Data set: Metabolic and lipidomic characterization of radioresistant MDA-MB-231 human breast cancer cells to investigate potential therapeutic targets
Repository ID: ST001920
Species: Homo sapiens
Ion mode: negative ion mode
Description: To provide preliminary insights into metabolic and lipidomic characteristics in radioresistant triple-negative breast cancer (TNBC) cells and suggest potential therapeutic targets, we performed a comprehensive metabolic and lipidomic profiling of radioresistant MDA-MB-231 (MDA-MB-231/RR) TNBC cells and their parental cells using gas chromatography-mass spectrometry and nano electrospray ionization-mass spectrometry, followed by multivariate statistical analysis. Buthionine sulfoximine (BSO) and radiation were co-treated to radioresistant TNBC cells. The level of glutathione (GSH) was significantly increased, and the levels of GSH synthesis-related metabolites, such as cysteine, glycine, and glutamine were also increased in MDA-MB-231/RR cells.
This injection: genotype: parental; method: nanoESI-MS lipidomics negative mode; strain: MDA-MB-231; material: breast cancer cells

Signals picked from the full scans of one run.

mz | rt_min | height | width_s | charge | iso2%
777.5 | 1.85 | 2.2e3 | 5 | - | -
832.2 | 1.85 | 2.1e3 | 6 | - | -
837.7 | 1.85 | 2.1e3 | 3 | - | -
758.5 | 1.86 | 4.0e3 | 7 | - | -
784.2 | 1.86 | 2.6e3 | 1 | - | -
746.6 | 1.86 | 2.1e3 | 5 | - | -
553.1 | 1.86 | 2.0e3 | 8 | - | -
556.5 | 1.86 | 3.1e3 | 4 | - | -
549.8 | 1.86 | 2.4e3 | 2 | - | -
593.6 | 1.86 | 4.7e3 | 2 | - | -
596.5 | 1.86 | 3.2e3 | 1 | - | -
836.6 | 1.86 | 2.8e3 | 6 | - | -
536.5 | 1.86 | 4.9e3 | 3 | - | -
511.1 | 1.86 | 4.4e3 | 9 | - | -
632.2 | 1.86 | 2.6e3 | 5 | - | -
576.6 | 1.86 | 1.9e3 | 3 | - | -
596.2 | 1.87 | 4.7e3 | 6 | - | -
607.0 | 1.87 | 3.9e3 | 10 | - | -
586.5 | 1.87 | 5.2e3 | 3 | - | -
607.9 | 1.87 | 3.7e3 | 2 | - | -
748.6 | 1.87 | 3.5e3 | 5 | - | -
580.6 | 1.87 | 2.6e3 | 5 | - | -
533.2 | 1.87 | 2.3e3 | 11 | - | -
1088.0 | 1.88 | 1.9e3 | 5 | - | -
534.4 | 1.88 | 4.0e3 | 2 | - | -
567.1 | 1.88 | 3.8e3 | 4 | - | -
591.8 | 1.88 | 3.0e3 | 4 | - | -
510.2 | 1.88 | 2.9e3 | 10 | - | -
776.5 | 1.88 | 2.1e3 | 6 | - | -
760.8 | 1.89 | 3.8e3 | 1 | - | -
1067.7 | 1.89 | 2.2e3 | 7 | - | -
836.8 | 1.89 | 2.2e3 | 2 | - | -
512.4 | 1.89 | 2.0e3 | 7 | - | -
810.8 | 1.89 | 1.9e3 | 2 | - | -
508.9 | 1.89 | 4.6e3 | 2 | - | -
512.1 | 1.89 | 2.5e3 | 7 | - | -
532.9 | 1.89 | 2.0e3 | 5 | - | -
587.9 | 1.89 | 4.1e3 | 12 | - | -
551.2 | 1.89 | 3.3e3 | 5 | - | -
806.9 | 1.89 | 2.7e3 | 3 | - | -
812.4 | 1.89 | 2.1e3 | 9 | - | -
609.4 | 1.89 | 3.7e3 | 2 | - | -
721.6 | 1.89 | 1.9e3 | 8 | - | -
511.2 | 1.90 | 5.1e3 | 5 | - | -
787.0 | 1.90 | 5.0e3 | 2 | - | -
835.6 | 1.90 | 3.9e3 | 3 | - | -
863.6 | 1.90 | 3.5e3 | 4 | - | -
580.2 | 1.90 | 3.4e3 | 6 | - | -
550.2 | 1.90 | 3.2e3 | 6 | - | -
818.4 | 1.90 | 2.9e3 | 7 | - | -
607.3 | 1.90 | 2.8e3 | 3 | - | -
805.3 | 1.90 | 2.3e3 | 4 | 1 | -
575.3 | 1.90 | 2.2e3 | 3 | - | -
860.5 | 1.90 | 2.0e3 | 1 | - | -
597.3 | 1.90 | 2.9e3 | 7 | - | -
622.3 | 1.90 | 2.0e3 | 12 | - | -
568.4 | 1.90 | 4.0e3 | 2 | - | -
612.7 | 1.90 | 3.8e3 | 3 | - | -
594.7 | 1.90 | 3.5e3 | 1 | - | -
640.6 | 1.90 | 2.1e3 | 3 | - | -
776.7 | 1.91 | 2.0e3 | 3 | - | -
835.5 | 1.91 | 4.2e3 | 4 | - | -
588.3 | 1.91 | 3.7e3 | 5 | - | -
818.7 | 1.91 | 2.1e3 | 1 | - | -
883.6 | 1.91 | 2.1e3 | 6 | - | -
807.1 | 1.91 | 2.1e3 | 1 | - | -
775.8 | 1.91 | 2.0e3 | 5 | - | -
558.5 | 1.91 | 3.6e3 | 3 | - | -
886.6 | 1.91 | 3.6e3 | 3 | - | -
634.4 | 1.91 | 1.9e3 | 5 | - | -
820.6 | 1.91 | 2.0e3 | 4 | - | -
566.6 | 1.92 | 4.7e3 | 1 | - | -
614.2 | 1.92 | 3.1e3 | 7 | - | -
789.8 | 1.92 | 3.0e3 | 3 | - | -
549.2 | 1.92 | 2.1e3 | 7 | - | -
540.1 | 1.92 | 3.1e3 | 6 | - | -
617.1 | 1.92 | 2.5e3 | 6 | - | -
640.0 | 1.92 | 2.2e3 | 6 | - | -
538.5 | 1.92 | 3.9e3 | 2 | - | -
611.7 | 1.92 | 3.2e3 | 2 | - | -
508.6 | 1.92 | 2.3e3 | 2 | - | -
637.1 | 1.92 | 1.9e3 | 5 | - | -
582.8 | 1.92 | 4.7e3 | 3 | - | -
612.3 | 1.92 | 4.0e3 | 5 | - | -
835.8 | 1.92 | 2.9e3 | 2 | - | -
580.7 | 1.92 | 2.6e3 | 5 | - | -
862.6 | 1.93 | 2.1e3 | 5 | - | -
608.6 | 1.93 | 5.0e3 | 3 | - | -
567.9 | 1.93 | 3.5e3 | 1 | - | -
599.0 | 1.93 | 2.1e3 | 7 | - | -
747.7 | 1.93 | 4.3e3 | 3 | - | -
807.8 | 1.93 | 4.0e3 | 1 | - | -
592.4 | 1.93 | 3.6e3 | 3 | - | -
538.7 | 1.93 | 3.0e3 | 1 | - | -
613.4 | 1.93 | 3.0e3 | 2 | - | -
540.2 | 1.93 | 2.3e3 | 1 | 1 | -
640.2 | 1.93 | 2.1e3 | 1 | - | -
624.0 | 1.93 | 2.2e3 | 4 | 1 | -
609.2 | 1.94 | 4.9e3 | 1 | - | -
561.4 | 1.94 | 4.8e3 | 2 | - | -
611.7 | 1.94 | 3.4e3 | 2 | - | -
581.1 | 1.94 | 2.8e3 | 8 | - | -
610.7 | 1.94 | 4.9e3 | 4 | - | -
863.6 | 1.94 | 4.2e3 | 3 | - | -
761.4 | 1.94 | 3.7e3 | 2 | - | -
886.6 | 1.94 | 3.4e3 | 5 | - | -
578.6 | 1.94 | 2.8e3 | 1 | - | -
614.3 | 1.94 | 3.1e3 | 5 | - | -
594.9 | 1.94 | 3.9e3 | 3 | - | -
580.4 | 1.94 | 3.1e3 | 2 | - | -
534.4 | 1.94 | 3.7e3 | 1 | - | -
616.1 | 1.95 | 4.7e3 | 3 | - | -
887.6 | 1.95 | 4.7e3 | 4 | - | -
596.3 | 1.95 | 4.4e3 | 6 | - | -
761.6 | 1.95 | 3.3e3 | 4 | - | -
835.9 | 1.95 | 2.5e3 | 2 | - | -
590.5 | 1.95 | 2.8e3 | 1 | - | -
776.6 | 1.95 | 2.1e3 | 3 | - | -
607.2 | 1.96 | 4.1e3 | 3 | - | -
581.8 | 1.96 | 2.2e3 | 2 | - | -
591.6 | 1.96 | 2.1e3 | 3 | - | -
599.8 | 1.96 | 2.4e3 | 3 | - | -
576.6 | 1.96 | 2.0e3 | 3 | - | -
750.7 | 1.96 | 1.9e3 | 2 | - | -
511.1 | 1.96 | 5.0e3 | 4 | - | -
790.6 | 1.97 | 3.1e3 | 4 | - | -
888.6 | 1.97 | 2.4e3 | 6 | - | -
508.6 | 1.97 | 2.5e3 | 2 | - | -
552.4 | 1.97 | 2.4e3 | 7 | - | -
790.4 | 1.97 | 2.7e3 | 6 | - | -
589.2 | 1.97 | 3.1e3 | 3 | - | -
630.7 | 1.97 | 1.9e3 | 2 | - | -
613.2 | 1.97 | 3.5e3 | 2 | - | -
598.3 | 1.97 | 2.3e3 | 5 | - | -
601.1 | 1.98 | 1.9e3 | 11 | - | -
560.7 | 1.98 | 3.8e3 | 1 | - | -
618.0 | 1.98 | 2.6e3 | 3 | - | -
579.9 | 1.98 | 2.5e3 | 1 | - | -
787.4 | 1.98 | 4.8e3 | 3 | - | -
577.4 | 1.98 | 2.4e3 | 3 | - | -
